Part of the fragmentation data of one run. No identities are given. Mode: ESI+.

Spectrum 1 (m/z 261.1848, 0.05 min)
Ion m/z	norm. int.
111.1248	2
131.0497	2
134.0533	2
139.0858	2
149.0255	19
168.0164	2
205.1253	14
238.9345	2
261.1846	100

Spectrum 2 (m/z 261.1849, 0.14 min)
Ion m/z	norm. int.
88.0797	2
91.0561	2
116.0542	4
149.0233	25
155.9758	2
163.1130	3
205.1248	13
206.1273	3
245.1589	2
261.1845	100

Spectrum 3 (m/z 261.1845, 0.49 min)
Ion m/z	norm. int.
116.0545	3
149.0235	28
163.1126	2
205.1252	12
216.0022	2
261.1846	100

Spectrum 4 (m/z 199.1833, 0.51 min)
Ion m/z	norm. int.
100.0761	4
113.9640	8
114.9719	5
128.9509	47
130.9665	47
131.9748	10
135.9454	7
146.9612	34
148.9770	100
153.9583	5
155.9746	21
156.9826	6
158.9505	9
158.9634	8
175.9622	4
176.9592	49
177.9590	19
199.1808	7

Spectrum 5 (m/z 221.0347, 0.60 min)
Ion m/z	norm. int.
90.9773	19
119.0492	9
154.0288	11
163.0409	6
174.9866	5
178.1247	8
198.0184	100
199.0251	5
200.0164	25
221.0347	9

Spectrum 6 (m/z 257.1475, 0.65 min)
Ion m/z	norm. int.
140.0681	100
197.8926	5
234.9511	11
253.8804	14

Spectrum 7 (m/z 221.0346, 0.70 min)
Ion m/z	norm. int.
90.9771	33
91.0555	9
119.0495	17
153.9819	7
163.0398	5
174.9871	11
178.1223	16
198.0185	100
199.0239	7
199.9998	4
200.0166	33
221.0376	8

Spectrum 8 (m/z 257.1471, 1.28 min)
Ion m/z	norm. int.
140.0700	100
141.0730	4
217.9628	7
234.9557	12
257.1509	11

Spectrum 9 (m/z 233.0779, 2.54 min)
Ion m/z	norm. int.
84.9607	9
88.0227	32
99.9873	50
113.9644	10
117.9992	32
118.0873	10
177.0043	7
188.9695	15
193.9315	10
206.9813	15
214.7504	8
229.9971	8
233.0813	100

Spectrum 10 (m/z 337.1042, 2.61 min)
Ion m/z	norm. int.
149.0727	22
296.1534	4
337.1042	100

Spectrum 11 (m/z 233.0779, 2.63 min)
Ion m/z	norm. int.
88.0223	18
99.9873	42
113.9652	8
117.9990	33
118.0872	9
127.9591	5
188.9696	8
206.9818	22
210.9526	12
211.9862	9
233.0772	100

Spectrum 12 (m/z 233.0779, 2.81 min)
Ion m/z	norm. int.
84.9608	8
88.0230	25
97.9303	5
99.9885	28
113.9650	6
117.9993	37
136.0099	5
206.9816	9
210.9521	8
211.9874	7
229.9986	9
233.0815	100

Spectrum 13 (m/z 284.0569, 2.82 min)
Ion m/z	norm. int.
89.0609	5
187.0074	9
225.0231	8
239.1510	8
243.0349	12
245.0721	4
261.0415	100
262.0495	15

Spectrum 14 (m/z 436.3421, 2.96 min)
Ion m/z	norm. int.
149.0232	100
150.0282	11
167.0362	15

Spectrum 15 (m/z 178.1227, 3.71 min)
Ion m/z	norm. int.
88.0231	3
91.0557	13
119.0509	44
120.0544	4
121.0666	2
147.0462	3
155.9769	4
161.0620	2
178.1253	100

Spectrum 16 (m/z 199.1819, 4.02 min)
Ion m/z	norm. int.
83.0867	9
88.9689	18
100.0761	36
106.9931	8
107.9517	11
114.9718	20
125.0026	22
125.9609	15
128.9508	100
135.9453	34
140.0483	10
146.9611	74
153.9557	27
158.0048	11
158.1559	9
158.9613	42
176.9743	13
199.1800	44

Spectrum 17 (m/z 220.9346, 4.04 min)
Ion m/z	norm. int.
90.9772	100
91.0551	8
119.0491	37
119.0862	4
135.0450	8
137.0618	5
149.0248	17
163.0409	29
163.0768	12
174.9863	4
175.0294	7
178.1220	41

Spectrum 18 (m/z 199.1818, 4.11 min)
Ion m/z	norm. int.
83.0868	10
88.9689	18
100.0761	31
107.0869	10
107.9518	8
114.9717	18
125.0027	15
125.9611	13
128.9508	100
135.9453	35
140.0484	9
146.9612	73
153.9556	25
158.0051	9
158.1539	28
158.9613	40
176.9742	20
199.1803	45

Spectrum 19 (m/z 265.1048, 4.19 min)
Ion m/z	norm. int.
96.0421	7
109.0662	7
134.9761	7
202.2436	7
265.1088	100

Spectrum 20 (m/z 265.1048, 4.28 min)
Ion m/z	norm. int.
81.0709	68
95.0867	54
116.9631	50
121.1026	55
127.9409	45
128.9545	100
175.0074	49
216.2047	55

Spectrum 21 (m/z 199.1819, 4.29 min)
Ion m/z	norm. int.
81.0711	9
83.0867	9
88.9697	15
95.0866	8
100.0760	36
107.9518	8
114.9717	17
125.0026	20
125.9611	17
128.9508	100
135.9452	37
140.0484	11
146.9612	66
153.9557	26
155.9763	10
158.9611	42
176.9741	20
199.1805	48

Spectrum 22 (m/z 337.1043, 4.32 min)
Ion m/z	norm. int.
148.0887	2
149.0718	8
149.8821	2
272.1824	3
296.1544	5
296.2584	3
337.1038	100

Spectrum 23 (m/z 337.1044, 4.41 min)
Ion m/z	norm. int.
80.0755	2
143.1457	3
148.9779	3
149.0724	4
159.9522	3
183.1027	3
269.2359	2
294.8778	3
296.2600	11
326.2373	3
337.1042	100

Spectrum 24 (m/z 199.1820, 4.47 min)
Ion m/z	norm. int.
83.0869	13
88.9689	14
95.0866	9
100.0760	35
107.9518	11
114.9721	16
125.0029	18
125.9615	17
128.9508	100
135.9452	31
140.0483	12
146.9612	68
153.9558	29
155.9765	8
158.0037	6
158.9614	38
176.9719	21
199.1810	50

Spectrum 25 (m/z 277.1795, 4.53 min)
Ion m/z	norm. int.
80.9484	38
81.0709	6
90.9775	5
91.0551	5
105.0711	6
109.8851	4
136.8723	5
149.0232	100
179.1078	7
213.9256	29
235.1690	97
236.1757	19
236.9423	5
277.1789	95

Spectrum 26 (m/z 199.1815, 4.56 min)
Ion m/z	norm. int.
83.0868	12
88.9688	16
95.0867	7
100.0760	30
107.9517	11
109.1024	8
114.0566	9
114.9717	20
125.0025	16
125.9626	12
128.9508	100
135.9451	35
140.0483	11
146.9613	71
153.9557	25
158.9612	39
176.9718	14
199.1806	51

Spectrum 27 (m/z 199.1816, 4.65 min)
Ion m/z	norm. int.
81.0707	5
83.0867	11
88.9696	13
100.0760	42
107.9518	11
114.0558	5
114.9730	19
125.0038	9
125.9623	9
128.9508	100
135.9453	32
140.0484	11
146.9612	65
153.9559	28
155.9763	9
158.9612	34
176.9718	21
199.1805	59

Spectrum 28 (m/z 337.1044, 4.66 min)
Ion m/z	norm. int.
101.9560	2
149.0725	10
215.2471	3
263.7365	3
264.0884	2
284.3310	3
291.7262	2
296.1546	3
337.1039	100

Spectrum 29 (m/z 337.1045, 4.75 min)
Ion m/z	norm. int.
149.0726	11
172.0901	2
296.1529	5
337.1036	100

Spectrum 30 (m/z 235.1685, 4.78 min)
Ion m/z	norm. int.
90.9777	13
99.9883	35
117.9989	25
118.0876	29
172.9792	9
177.0557	10
179.1076	17
188.9702	10
206.9790	18
213.9253	29
235.1680	100

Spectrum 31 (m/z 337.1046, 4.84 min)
Ion m/z	norm. int.
149.0721	4
209.1567	3
296.1525	9
337.1039	100

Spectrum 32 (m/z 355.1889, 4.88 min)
Ion m/z	norm. int.
77.9863	5
90.9771	73
158.9660	11
164.0845	8
189.0927	12
191.1072	8
193.1235	9
220.9349	45
230.1427	5
281.1200	8
287.1644	9
288.9227	15
299.1270	48
300.1346	12
308.8994	38
309.9020	7
353.0678	6
355.1894	100

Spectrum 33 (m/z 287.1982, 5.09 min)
Ion m/z	norm. int.
81.0710	11
90.9781	43
95.0870	22
109.1029	24
124.0874	45
127.0774	24
145.1026	11
165.1162	20
166.1001	41
171.0157	13
201.1671	28
220.9369	17
229.1613	12
245.1940	11
259.2105	100
269.1942	27
271.1762	12
271.2102	25

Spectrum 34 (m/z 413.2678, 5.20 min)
Ion m/z	norm. int.
81.0712	4
83.0866	4
89.0607	7
90.0640	3
90.9780	3
107.0867	4
109.1024	5
115.0756	44
301.1460	16
333.2848	4
371.1647	4
372.1724	6
384.7958	4
413.2658	100

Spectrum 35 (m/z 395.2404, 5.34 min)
Ion m/z	norm. int.
89.0608	2
303.2291	12
304.2372	4
335.1719	5
336.1724	4
349.1937	3
349.2341	47
350.2373	11
353.1825	4
354.1834	4
355.1851	3
379.3123	15
395.2396	100

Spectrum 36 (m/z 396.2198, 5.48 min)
Ion m/z	norm. int.
121.0649	7
309.1504	12
327.1620	8
333.1504	5
335.1661	31
336.1761	8
337.1427	4
337.1819	100
338.1849	26
353.1764	6
355.1924	71
356.1956	20
373.1894	5

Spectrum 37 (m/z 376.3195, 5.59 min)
Ion m/z	norm. int.
85.0660	2
85.1021	3
89.0610	16
109.1023	2
133.0875	8
149.0251	2
156.1405	8
195.1227	9
201.1303	3
202.1332	5
285.1883	2
330.2517	3
331.2291	2
331.2658	6
335.1659	9
337.1871	6
353.1784	2
376.3187	100

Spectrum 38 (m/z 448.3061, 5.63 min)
Ion m/z	norm. int.
145.0647	35
145.0877	5
201.1272	100
202.1305	17
257.1898	17
273.1483	18
274.1556	4
283.1322	7
301.1432	20
302.1474	6
319.1535	58
320.1569	16
329.2107	8
357.2047	7
375.2160	67
376.2198	22

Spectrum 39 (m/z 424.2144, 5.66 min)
Ion m/z	norm. int.
333.1507	8
335.1663	34
336.1682	9
337.1821	100
338.1851	28
353.1765	8
355.1926	80
356.1956	22
378.2091	4

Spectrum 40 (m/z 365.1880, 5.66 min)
Ion m/z	norm. int.
98.9856	8
173.0107	7
174.9903	6
189.0057	8
279.1041	13
281.1199	25
282.1275	7
283.1352	9
297.1143	8
299.1301	22
301.1457	100
302.1483	23
303.1466	14
319.1562	89
320.1594	18
321.1573	14
324.1629	9
337.1673	9

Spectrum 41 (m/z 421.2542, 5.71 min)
Ion m/z	norm. int.
85.1024	13
89.0603	37
109.1024	12
127.1117	47
133.0874	13
149.0233	26
171.1379	100
172.1414	21
195.1226	19
335.1975	17
336.1918	11
337.1871	14
353.2029	16
355.1995	14
357.2085	63
358.2177	11
375.2574	39
421.2544	82

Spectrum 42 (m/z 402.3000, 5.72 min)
Ion m/z	norm. int.
129.0182	10
133.0648	62
134.0681	6
141.0910	22
157.0131	7
171.1380	6
185.0807	6
189.1273	28
190.1308	5
245.1897	8
273.1481	100
274.1517	23
329.2107	54
330.2144	14

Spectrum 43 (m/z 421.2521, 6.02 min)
Ion m/z	norm. int.
116.9731	5
173.0126	6
174.9904	9
177.0078	6
189.0082	10
335.1656	21
337.1820	21
338.1910	5
339.1973	18
353.1833	6
355.1924	25
356.2030	6
357.2081	100
358.2112	29
359.2093	17
375.2183	46
376.2235	12
377.2208	11

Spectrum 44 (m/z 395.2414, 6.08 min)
Ion m/z	norm. int.
81.0709	3
83.0866	4
85.0771	4
95.0868	4
109.1025	2
110.0716	25
112.0884	9
149.0988	2
173.0127	2
229.1614	3
303.2337	12
327.1700	2
331.1797	3
337.1888	3
349.2346	31
350.2449	12
371.1947	2
395.2404	100

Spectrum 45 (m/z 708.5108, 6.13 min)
Ion m/z	norm. int.
327.0775	9
383.1401	27
384.1431	8
439.2027	53
440.2057	20
495.2652	100
496.2688	45
497.2718	6
551.3275	50
552.3314	25
607.3904	48
608.3939	28
609.3992	4
663.4526	40
664.4557	27
665.4573	5

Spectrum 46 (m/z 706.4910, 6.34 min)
Ion m/z	norm. int.
85.1022	7
87.0453	16
89.0609	24
115.0762	7
117.0925	25
133.0871	19
175.1338	7
178.9054	31
258.8717	100
383.1457	19
439.2023	30
495.2643	72
496.2771	15
551.3393	25
552.3439	16
607.3902	30
608.4026	8
663.4518	28

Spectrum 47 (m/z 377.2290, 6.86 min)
Ion m/z	norm. int.
85.0772	4
100.0771	15
151.0990	4
156.1382	100
157.1437	12

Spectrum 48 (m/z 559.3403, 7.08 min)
Ion m/z	norm. int.
95.0495	7
127.0212	8
128.9228	8
149.0958	6
183.0839	6
204.9538	11
222.9644	92
223.9671	7
224.9632	5
261.0163	6
279.0269	100
280.0298	14
281.0280	5
335.0893	11

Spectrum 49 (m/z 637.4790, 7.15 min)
Ion m/z	norm. int.
177.1294	15
191.1083	10
233.1898	76
234.1964	17
237.1143	7
293.1583	14
295.1690	37
296.1773	12
321.1509	7
349.2158	28
405.2984	13
433.2818	14
563.4084	32
564.4212	13
591.4872	11
619.4706	100
620.4742	73
621.4836	10

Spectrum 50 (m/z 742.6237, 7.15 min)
Ion m/z	norm. int.
81.0711	26
83.0861	57
85.1024	24
95.0868	23
109.1026	21
111.0817	22
123.1182	8
157.0872	18
175.0963	43
213.1120	100
214.1183	8
441.3247	7
469.3516	96
470.3553	32
551.5066	34
552.5161	10
707.5945	28
708.5937	9

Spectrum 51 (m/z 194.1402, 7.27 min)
Ion m/z	norm. int.
83.0608	27
85.0766	49
97.0765	41
109.0762	37
110.0716	70
111.0919	78
112.0872	100
124.0871	32
136.0869	95
138.1025	34
149.0821	52
150.1025	30
151.0975	38
152.1202	29
153.0773	26
153.1133	62
177.1133	74
194.1428	81

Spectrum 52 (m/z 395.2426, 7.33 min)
Ion m/z	norm. int.
85.0660	2
85.0771	4
107.9328	2
110.0725	2
112.0881	2
116.9728	2
159.1070	2
173.0131	4
174.9922	3
189.0076	3
206.1198	3
303.2332	8
331.1793	6
349.1936	8
349.2339	38
350.2452	12
359.8740	2
395.2403	100

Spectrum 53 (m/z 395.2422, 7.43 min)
Ion m/z	norm. int.
90.9779	12
136.0882	2
158.9659	10
164.8799	2
175.0092	2
177.0073	3
190.9029	2
193.1211	2
206.1195	8
229.1593	3
303.2345	10
331.1815	4
349.1963	4
349.2341	32
350.2447	10
379.3149	2
395.2398	100

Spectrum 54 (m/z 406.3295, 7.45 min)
Ion m/z	norm. int.
81.0195	6
85.0770	4
112.9005	3
151.0984	3
250.1804	4
341.2326	4
360.3228	71
361.3333	20
362.3374	4
406.3287	100

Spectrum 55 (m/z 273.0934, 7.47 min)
Ion m/z	norm. int.
97.0657	4
109.0771	4
110.0724	3
111.0928	3
112.0878	5
146.9993	8
148.9976	5
149.0834	4
150.1045	16
165.0083	22
167.0087	10
174.0085	33
176.0090	9
201.1661	6
203.1456	6
230.1431	8
232.0721	9
273.0938	100

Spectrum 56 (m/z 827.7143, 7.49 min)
Ion m/z	norm. int.
81.0708	8
83.0868	3
85.0665	3
87.0452	4
95.0871	11
109.1025	3
115.0769	4
117.0923	6
119.9595	3
121.1023	3
470.3821	3
499.8242	3
510.5852	3
547.6307	3
688.0375	3
827.7097	100

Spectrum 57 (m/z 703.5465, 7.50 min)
Ion m/z	norm. int.
81.0708	3
85.0660	3
85.1024	9
87.0452	3
89.0608	2
95.0868	7
97.1021	2
109.1023	3
115.0769	2
117.0926	8
153.0525	15
425.3299	4
426.3395	2
447.3051	16
448.3150	3
551.5154	8
573.4982	9
703.5477	100

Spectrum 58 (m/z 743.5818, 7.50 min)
Ion m/z	norm. int.
81.0709	5
83.0865	3
85.1025	3
95.0869	9
109.1026	9
115.0772	3
117.0918	4
173.1200	3
195.0995	14
313.2785	2
461.3316	5
487.3428	3
515.3783	4
550.4951	2
579.5425	3
580.5462	5
743.5782	100

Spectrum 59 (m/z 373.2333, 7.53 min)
Ion m/z	norm. int.
80.9489	5
90.9770	92
127.9250	4
161.8328	5
244.1938	4
327.1931	12
327.2260	100
328.2303	30
373.2357	35

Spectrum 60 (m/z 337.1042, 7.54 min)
Ion m/z	norm. int.
81.0707	5
83.0866	6
93.0713	4
95.0869	5
97.1023	9
111.0811	5
111.1179	5
114.0924	7
132.9894	4
135.0040	5
186.1932	4
203.0684	4
291.1971	5
321.3186	7
337.1034	100

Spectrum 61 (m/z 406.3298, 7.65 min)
Ion m/z	norm. int.
81.0200	4
112.0886	5
123.9990	4
135.0040	8
174.0575	4
174.2120	4
203.1489	4
250.1795	8
255.0572	5
329.1389	5
360.3233	83
361.3325	20
406.3293	100

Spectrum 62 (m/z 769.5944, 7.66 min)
Ion m/z	norm. int.
81.0708	9
87.0452	5
90.9775	7
95.0866	6
109.1026	15
117.0921	5
158.9658	12
195.1015	12
226.9543	17
239.2370	3
327.2280	3
489.3658	4
490.2543	3
490.3626	4
513.3596	6
514.3702	4
574.5488	3
769.5938	100

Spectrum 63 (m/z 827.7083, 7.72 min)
Ion m/z	norm. int.
80.9491	3
81.0709	6
85.1022	4
87.0453	5
89.0605	3
90.9777	6
95.0868	11
109.1024	5
123.1181	4
139.9913	3
164.1884	3
216.9244	10
226.9542	5
343.2203	4
421.0473	3
518.3004	3
571.4759	6
827.7067	100

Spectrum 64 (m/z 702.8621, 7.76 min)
Ion m/z	norm. int.
90.9770	34
158.9639	45
226.9512	100
227.9546	4
294.9383	6
362.9258	21
430.9131	7

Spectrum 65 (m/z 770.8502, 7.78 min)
Ion m/z	norm. int.
80.9490	8
90.9771	44
158.9639	44
216.9258	8
226.9510	100
294.9435	7
362.9262	20
430.9133	10

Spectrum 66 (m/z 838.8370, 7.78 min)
Ion m/z	norm. int.
80.9485	13
90.9770	54
128.9560	5
158.9637	48
216.9253	21
226.9513	100
250.8114	5
294.9421	11
296.8687	6
362.9286	19
383.2127	5
430.9207	22
694.0029	6

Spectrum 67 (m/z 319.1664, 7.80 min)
Ion m/z	norm. int.
90.9770	4
113.9650	2
184.8889	7
198.8412	3
198.8567	2
216.8489	6
234.8601	12
244.8596	6
246.8606	3
252.8787	2
254.8439	6
256.8432	13
272.8547	17
273.8618	4
274.8258	2
274.8542	52
297.8750	3
319.1660	100

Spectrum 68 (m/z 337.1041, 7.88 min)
Ion m/z	norm. int.
84.9609	9
118.9441	11
136.9547	11
149.0707	54
164.9501	12
213.1165	21
228.8765	16
246.8883	18
248.8881	13
272.8716	45
274.8685	27
290.8820	47
292.8743	34
296.1498	100
308.8125	15
314.8603	9
326.8238	9
337.1041	67

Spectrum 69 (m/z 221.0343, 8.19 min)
Ion m/z	norm. int.
90.9771	27
91.0555	6
119.0492	17
154.0302	7
163.0413	7
178.1227	21
198.0183	100
199.0246	6
199.9997	4
200.0196	30
221.0379	8

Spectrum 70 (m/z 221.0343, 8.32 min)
Ion m/z	norm. int.
90.9771	23
119.0494	15
154.0304	8
163.0407	6
178.1226	19
198.0184	100
199.0238	5
200.0165	29
221.0377	6

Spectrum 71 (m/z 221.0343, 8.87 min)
Ion m/z	norm. int.
90.9771	37
119.0495	15
135.0453	5
154.0302	8
163.0408	12
174.9875	11
178.1227	23
198.0182	100
199.0237	4
200.0197	27
221.0370	5

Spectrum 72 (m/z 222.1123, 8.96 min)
Ion m/z	norm. int.
113.9637	36
119.0494	29
121.0657	7
132.9605	13
137.9657	18
141.9584	26
155.9745	100
156.9823	34
159.9691	37
163.0407	13
165.0546	21
174.9932	22
177.9563	59
178.1249	36
199.0241	7
200.0165	68
200.9723	88
222.1157	66

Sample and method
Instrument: Q Exactive
Sample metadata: run type: blank
Dataset: MS Human Habitat Group 4
